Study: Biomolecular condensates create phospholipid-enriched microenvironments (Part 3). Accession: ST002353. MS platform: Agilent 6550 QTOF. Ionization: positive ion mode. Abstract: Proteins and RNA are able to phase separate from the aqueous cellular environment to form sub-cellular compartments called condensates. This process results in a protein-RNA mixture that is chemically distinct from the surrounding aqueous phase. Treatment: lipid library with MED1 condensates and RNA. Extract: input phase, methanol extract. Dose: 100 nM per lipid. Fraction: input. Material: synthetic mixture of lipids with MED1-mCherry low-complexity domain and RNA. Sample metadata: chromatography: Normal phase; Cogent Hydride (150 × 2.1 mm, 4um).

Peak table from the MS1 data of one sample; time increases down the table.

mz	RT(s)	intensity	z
302.306	601	1.5e4	-
291.012	601	1.4e4	-
169.095	601	1.1e4	-
258.242	601	9.5e3	-
262.180	602	4.4e4	1
214.181	602	2.9e4	-
195.185	602	1.6e4	-
191.103	602	1.6e4	-
412.378	602	1.3e4	-
202.216	602	1.1e4	-
285.242	602	6.4e3	-
446.349	603	3.4e4	1
357.274	603	1.2e4	-
385.262	603	1.0e4	-
410.364	603	9.6e3	-
234.186	603	8.7e3	-
277.251	603	7.6e3	-
386.362	604	3.2e4	1
137.096	604	2.1e4	-
193.159	604	1.3e4	-
323.270	604	1.2e4	-
121.051	604	1.2e4	-
210.187	604	1.0e4	-
299.232	604	9.9e3	-
239.165	604	8.1e3	-
312.190	605	2.5e4	-
209.193	605	1.5e4	-
317.057	605	1.3e4	-
313.247	605	1.1e4	-
399.250	605	8.9e3	-
153.091	605	8.9e3	-
331.099	605	8.4e3	-
227.163	605	8.0e3	-
339.229	605	7.9e3	-
411.360	605	7.4e3	-
255.124	605	7.1e3	-
242.284	606	3.5e4	-
226.179	606	2.0e4	-
413.284	606	1.3e4	-
185.056	606	1.2e4	-
224.209	606	9.5e3	-
445.290	606	8.1e3	-
442.354	607	3.6e4	1
371.048	607	2.6e4	-
411.287	607	1.4e4	-
355.295	607	1.2e4	-
309.044	607	1.2e4	-
341.280	607	9.8e3	-
291.265	607	9.7e3	-
200.200	607	9.7e3	-
342.015	607	9.7e3	-
715.490	607	9.3e3	-
239.161	607	9.1e3	-
219.100	607	8.9e3	-
596.365	607	8.6e3	-
379.183	608	2.2e4	-
384.347	608	2.1e4	1
291.130	608	1.9e4	-
357.270	608	1.2e4	-
327.264	608	1.1e4	-
269.247	608	1.0e4	-
285.216	608	9.8e3	-
349.018	608	9.6e3	-
301.213	608	9.3e3	-
255.233	608	9.1e3	-
373.270	608	8.8e3	-
185.153	608	8.7e3	-
123.100	608	7.6e3	-
313.274	608	6.5e3	-
412.281	609	3.9e4	-
226.152	609	2.8e4	-
283.203	609	2.8e4	-
371.254	609	1.9e4	-
219.138	609	1.8e4	-
353.235	609	1.8e4	-
319.167	609	1.5e4	-
721.507	609	1.2e4	-
343.259	609	1.1e4	-
249.221	609	1.1e4	-
315.229	609	1.1e4	-
385.305	609	1.1e4	-
199.170	609	9.8e3	-
474.269	609	9.4e3	-
427.283	609	9.3e3	-
271.199	609	7.5e3	-
237.221	610	3.0e4	-
181.170	610	2.2e4	-
227.207	610	1.7e4	-
358.331	610	1.6e4	-
343.224	610	1.5e4	-
371.289	610	1.2e4	-
198.128	610	1.2e4	-
241.216	610	1.1e4	-
399.323	610	1.0e4	-
346.297	610	9.4e3	-
161.096	610	8.7e3	-
747.478	610	6.9e3	-
257.933	611	3.2e4	-
282.207	611	3.1e4	-
309.254	611	3.1e4	1
461.359	611	2.7e4	-
312.363	611	1.7e4	-
367.223	611	1.2e4	-
413.342	611	9.8e3	-
946.580	611	9.4e3	-
922.010	611	9.2e3	-
139.087	612	3.5e4	-
482.308	612	1.3e4	-
185.092	613	2.5e4	-
224.128	613	1.5e4	-
212.118	614	3.7e4	-
309.216	614	2.3e4	-
211.181	614	2.0e4	-
222.117	614	1.8e4	-
249.073	616	3.9e4	-
167.154	616	2.7e4	-
412.343	616	2.0e4	-
246.243	616	1.9e4	-
825.088	616	1.6e4	-
414.357	617	3.0e4	-
275.176	620	4.8e4	-
173.092	620	4.0e4	-
316.074	621	4.4e4	-
921.221	621	3.2e4	-
317.068	621	2.5e4	-
899.249	622	4.7e4	1
153.138	625	2.0e4	-
237.222	625	1.7e4	-
185.165	628	3.1e4	-
222.149	629	3.0e4	-
384.258	629	1.9e4	-
139.123	630	5.3e4	-
222.115	630	2.5e4	-
254.223	630	2.4e4	-
366.170	630	2.4e4	-
143.082	630	2.3e4	-
371.075	630	2.2e4	-
174.077	630	2.1e4	-
323.135	630	1.7e4	-
149.010	631	5.2e4	-
184.046	631	5.1e4	-
171.149	631	4.6e4	-
253.192	632	3.7e4	-
332.244	632	2.6e4	-
225.073	633	4.2e4	-
210.186	634	5.2e4	-
125.107	634	4.5e4	-
268.238	634	4.1e4	-
239.211	634	2.4e4	-
391.085	635	4.1e4	-
111.092	635	3.6e4	-
953.174	638	3.9e4	-
220.047	638	3.6e4	-
198.160	638	2.9e4	-
937.207	639	3.4e4	-
624.139	658	2.8e4	-
548.347	660	1.7e4	-
329.316	662	1.3e4	-
310.260	664	1.5e4	-
119.089	665	1.7e4	-
222.117	666	1.2e4	-
279.207	669	1.8e4	-
570.360	671	3.2e4	2
176.139	671	2.3e4	-
201.087	671	1.9e4	-
202.083	672	1.2e4	-
178.106	675	2.7e4	-
301.285	677	1.8e4	-
191.103	681	4.3e4	-
592.373	684	4.0e4	2
60.044	691	1.6e4	-
353.235	691	1.3e4	-
208.046	694	1.8e4	-
179.020	694	1.2e4	-
461.359	697	1.5e4	-
614.386	698	3.9e4	2
291.266	700	9.7e3	-
215.150	704	3.8e4	-
367.094	705	3.3e4	-
173.092	706	4.2e4	-
370.163	706	3.8e4	-
278.193	707	2.2e4	-
279.206	709	1.7e4	-
636.399	710	3.7e4	2
353.157	716	9.2e3	-
247.167	720	2.2e4	-
60.062	720	9.9e3	-
658.413	722	3.1e4	2
159.076	722	1.9e4	-
371.253	722	1.6e4	-
102.054	724	2.5e4	-
131.082	724	2.4e4	-
379.183	724	1.5e4	-
247.140	724	1.1e4	-
235.138	724	9.8e3	-
176.139	724	8.5e3	-
412.281	725	2.2e4	-
399.071	725	9.6e3	-
343.111	726	1.7e4	-
186.087	729	2.1e4	-
